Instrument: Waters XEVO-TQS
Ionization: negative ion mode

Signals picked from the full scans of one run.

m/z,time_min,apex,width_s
340.766,9.01,1.9e7,41
313.361,9.01,1.8e7,43
313.425,9.01,1.8e7,33
327.576,9.01,1.5e7,33
298.058,9.01,1.5e7,33
213.215,9.01,1.5e7,65
213.279,9.01,1.4e7,65
341.022,9.01,1.4e7,35
341.086,9.01,1.3e7,27
298.378,9.01,1.2e7,31
298.570,9.01,1.1e7,14
410.235,9.01,1.1e7,14
127.085,9.01,1.0e7,12
326.743,9.04,3.1e7,51
340.189,9.04,3.0e7,41
340.382,9.04,2.6e7,41
297.738,9.04,2.4e7,45
168.390,9.04,2.0e7,59
297.802,9.04,2.0e7,45
312.977,9.04,1.8e7,49
313.297,9.04,1.8e7,39
313.169,9.04,1.8e7,49
313.233,9.04,1.7e7,53
298.186,9.04,1.6e7,35
298.442,9.04,1.4e7,29
340.958,9.04,1.4e7,39
327.704,9.04,1.2e7,10
410.171,9.04,9.8e6,8
61.443,9.07,2.7e7,43
340.510,9.07,2.6e7,49
327.192,9.07,2.4e7,41
340.702,9.07,2.2e7,47
340.830,9.07,1.8e7,31
298.122,9.07,1.7e7,37
313.041,9.07,1.6e7,43
327.512,9.07,1.5e7,31
341.278,9.07,1.5e7,33
341.342,9.07,1.5e7,39
341.150,9.07,1.5e7,29
341.214,9.07,1.4e7,39
213.023,9.07,1.4e7,100
247.409,9.07,1.4e7,35
126.957,9.07,1.3e7,14
313.489,9.07,1.2e7,29
213.343,9.07,1.1e7,37
126.637,9.07,9.4e6,14
310.544,9.11,3.0e7,43
340.638,9.11,2.2e7,45
327.256,9.11,2.2e7,41
340.894,9.11,1.6e7,35
691.037,9.11,9.9e6,14
212.575,9.14,1.1e7,18
691.485,9.14,9.9e6,12
691.549,9.14,9.2e6,14
749.550,9.18,3.1e7,10
723.430,9.18,3.0e7,10
723.302,9.18,3.0e7,10
723.494,9.18,2.9e7,10
723.110,9.18,2.9e7,12
723.622,9.18,2.9e7,10
749.614,9.18,2.8e7,12
723.046,9.18,2.8e7,12
723.686,9.18,2.8e7,12
723.814,9.18,2.7e7,10
723.750,9.18,2.6e7,14
723.174,9.18,2.5e7,10
724.006,9.18,2.5e7,12
722.982,9.18,2.4e7,10
724.135,9.18,2.3e7,12
749.678,9.18,2.3e7,14
723.879,9.18,2.2e7,12
723.943,9.18,2.2e7,12
724.071,9.18,2.2e7,8
724.327,9.18,2.1e7,8
749.934,9.18,1.9e7,12
724.391,9.18,1.8e7,8
722.854,9.18,1.7e7,12
256.053,9.18,1.6e7,22
255.797,9.18,1.4e7,18
749.806,9.21,2.7e7,10
749.742,9.21,2.4e7,10
775.093,9.21,2.3e7,8
255.861,9.21,1.7e7,14
750.254,9.21,1.6e7,8
802.429,9.21,1.6e7,8
255.989,9.21,1.5e7,14
255.925,9.21,1.4e7,22
850.315,9.21,1.4e7,14
256.117,9.21,1.3e7,18
850.187,9.21,1.3e7,20
257.782,9.21,1.1e7,16
257.846,9.21,1.0e7,16
833.990,9.24,3.0e7,8
833.926,9.24,2.9e7,8
763.250,9.24,2.8e7,8
832.966,9.24,2.7e7,10
833.862,9.24,2.7e7,8
834.438,9.24,2.7e7,6
763.314,9.24,2.6e7,8
763.378,9.24,2.6e7,8
763.570,9.24,2.5e7,8
834.566,9.24,2.1e7,8
834.630,9.24,1.9e7,8
764.210,9.24,1.9e7,12
833.606,9.28,3.1e7,8
833.030,9.28,3.0e7,12
833.670,9.28,3.0e7,8
833.798,9.28,2.9e7,8
834.374,9.28,2.8e7,8
833.734,9.28,2.5e7,8
832.902,9.28,1.9e7,12
226.662,9.31,5.3e6,12
253.876,9.31,5.1e6,10
278.785,9.31,3.5e6,12
133.169,9.35,3.1e7,10
230.632,9.35,2.9e7,12
174.922,9.35,2.7e7,12
230.888,9.35,2.5e7,12
230.953,9.35,2.5e7,12
233.258,9.35,2.1e7,10
230.376,9.35,1.9e7,12
134.322,9.35,1.9e7,10
132.337,9.35,1.9e7,20
133.297,9.35,1.6e7,10
236.523,9.35,1.5e7,12
236.587,9.35,1.5e7,12
230.312,9.35,1.5e7,12
137.139,9.35,1.4e7,31
231.209,9.35,1.3e7,10
236.780,9.35,1.3e7,12
230.248,9.35,1.3e7,12
137.204,9.35,1.1e7,10
237.100,9.35,1.1e7,12
147.001,9.35,9.6e6,8
146.937,9.35,9.4e6,10
137.268,9.35,9.3e6,10
146.745,9.35,9.2e6,8
147.194,9.35,9.2e6,10
312.913,9.35,8.5e6,8
232.169,9.35,7.3e6,12
237.228,9.35,6.6e6,10
224.933,9.35,5.6e6,10
226.470,9.35,5.0e6,10
231.337,9.35,5.0e6,12
226.982,9.35,4.4e6,14
233.194,9.38,3.1e7,12
234.346,9.38,2.9e7,10
235.051,9.38,2.9e7,10
174.794,9.38,2.8e7,8
232.297,9.38,2.7e7,12
235.115,9.38,2.6e7,10
174.858,9.38,2.5e7,8
230.696,9.38,2.5e7,12
174.986,9.38,2.5e7,8
230.568,9.38,2.5e7,12
230.504,9.38,2.4e7,12
174.666,9.38,2.3e7,8
230.824,9.38,2.3e7,12
175.178,9.38,2.3e7,8
230.760,9.38,2.3e7,12
175.242,9.38,2.2e7,8
234.282,9.38,2.2e7,10
174.602,9.38,2.2e7,8
235.179,9.38,2.0e7,12
231.017,9.38,2.0e7,12
230.440,9.38,2.0e7,12
231.081,9.38,2.0e7,12
190.931,9.38,2.0e7,8
231.145,9.38,1.9e7,12
159.937,9.38,1.9e7,10
159.745,9.38,1.9e7,8
174.538,9.38,1.8e7,8
159.681,9.38,1.8e7,8
160.065,9.38,1.8e7,8
160.001,9.38,1.7e7,10
160.129,9.38,1.7e7,8
159.809,9.38,1.7e7,8
160.193,9.38,1.7e7,10
159.873,9.38,1.7e7,8
191.059,9.38,1.7e7,8
190.803,9.38,1.6e7,8
232.233,9.38,1.6e7,12
161.602,9.38,1.6e7,8
236.651,9.38,1.6e7,12
161.986,9.38,1.5e7,8
159.553,9.38,1.5e7,8
161.666,9.38,1.5e7,8
162.050,9.38,1.5e7,8
161.858,9.38,1.5e7,8
190.995,9.38,1.5e7,8
236.844,9.38,1.5e7,12
161.922,9.38,1.5e7,10
159.617,9.38,1.4e7,12
235.243,9.38,1.4e7,10
159.489,9.38,1.4e7,12
161.794,9.38,1.4e7,10
162.114,9.38,1.3e7,10
162.178,9.38,1.3e7,8
161.730,9.38,1.3e7,10
236.716,9.38,1.3e7,12
190.867,9.38,1.3e7,8
190.675,9.38,1.3e7,8
159.425,9.38,1.3e7,12
190.739,9.38,1.3e7,8
191.251,9.38,1.3e7,10
190.611,9.38,1.2e7,8
234.218,9.38,1.2e7,12
236.395,9.38,1.2e7,12
161.538,9.38,1.1e7,8
236.972,9.38,1.1e7,12
257.654,9.38,1.1e7,16
236.908,9.38,1.1e7,10
190.547,9.38,1.1e7,8
191.187,9.38,1.1e7,12
233.322,9.38,1.1e7,10
161.474,9.38,1.0e7,10
236.331,9.38,9.3e6,12
161.410,9.38,9.3e6,6
159.361,9.38,9.2e6,12
259.575,9.38,8.9e6,10
257.398,9.38,8.8e6,10
162.242,9.38,8.7e6,6
146.617,9.38,8.3e6,8
147.258,9.38,8.3e6,8
160.321,9.38,7.5e6,8
241.006,9.38,7.4e6,12
330.201,9.38,6.9e6,10
235.307,9.38,6.8e6,10
241.070,9.38,6.4e6,14
240.878,9.38,6.3e6,16
330.713,9.38,6.1e6,12
259.703,9.38,5.9e6,8
234.154,9.38,5.8e6,8
259.319,9.38,5.8e6,8
240.814,9.38,5.7e6,14
259.447,9.38,5.6e6,10
330.585,9.38,5.4e6,8
236.267,9.38,5.4e6,12
330.777,9.38,5.3e6,12
240.750,9.38,5.1e6,18
233.386,9.38,4.9e6,12
240.558,9.38,4.8e6,14
334.299,9.38,4.4e6,12
98.779,9.38,3.9e6,8
236.459,9.41,1.3e7,10
237.036,9.41,1.2e7,12
259.767,9.41,9.6e6,10
332.698,9.41,8.1e6,10
237.164,9.41,7.6e6,12
332.506,9.41,7.5e6,6
334.747,9.41,6.9e6,10
332.762,9.41,6.7e6,10
334.619,9.41,6.6e6,10
332.314,9.41,6.5e6,10
332.378,9.41,6.4e6,8
161.346,9.41,6.1e6,10
334.683,9.41,5.4e6,10
240.622,9.41,5.4e6,14
334.875,9.41,5.2e6,8
331.033,9.41,5.0e6,10
236.203,9.41,4.2e6,12
335.003,9.41,3.9e6,12
332.442,9.45,1.0e7,14
332.634,9.45,7.3e6,12
332.186,9.45,6.8e6,12
238.701,9.48,3.1e6,14
205.915,9.52,5.7e6,10
205.659,9.52,5.4e6,10
206.107,9.52,5.0e6,10
204.122,9.52,4.6e6,10
205.595,9.52,4.2e6,14
205.531,9.52,4.2e6,12
205.979,9.52,4.2e6,12
238.637,9.52,4.0e6,14
204.186,9.52,4.0e6,14
237.868,9.52,3.9e6,8
238.765,9.52,3.5e6,12
237.804,9.52,3.4e6,10
205.403,9.52,3.3e6,14
296.906,9.52,3.0e6,20
203.354,9.52,3.0e6,8
238.508,9.52,2.8e6,18
237.484,9.52,2.5e6,14
237.548,9.52,2.4e6,8
297.034,9.52,2.3e6,16
207.580,9.52,2.3e6,10
294.344,9.52,2.2e6,10
208.220,9.52,2.0e6,12
239.149,9.52,2.0e6,14
203.290,9.52,1.8e6,12
203.610,9.55,4.8e6,10
203.674,9.55,4.5e6,10
203.802,9.55,4.3e6,10
203.866,9.55,4.2e6,14
203.930,9.55,4.1e6,12
206.171,9.55,3.8e6,10
239.085,9.55,3.7e6,16
214.880,9.55,3.4e6,8
203.418,9.55,3.2e6,8
238.188,9.55,2.9e6,12
206.235,9.55,2.6e6,8
206.299,9.55,2.5e6,10
237.932,9.55,2.3e6,12
238.124,9.55,2.3e6,18
207.900,9.55,2.1e6,12
187.473,9.55,2.1e6,8
203.738,9.58,5.6e6,10
203.546,9.58,5.3e6,14
203.482,9.58,3.3e6,8
187.665,9.58,1.6e6,14
203.994,9.62,4.0e6,12
218.722,9.62,2.2e6,16
219.298,9.62,1.7e6,12
311.120,9.69,3.7e6,16
160.193,9.69,1.5e6,12
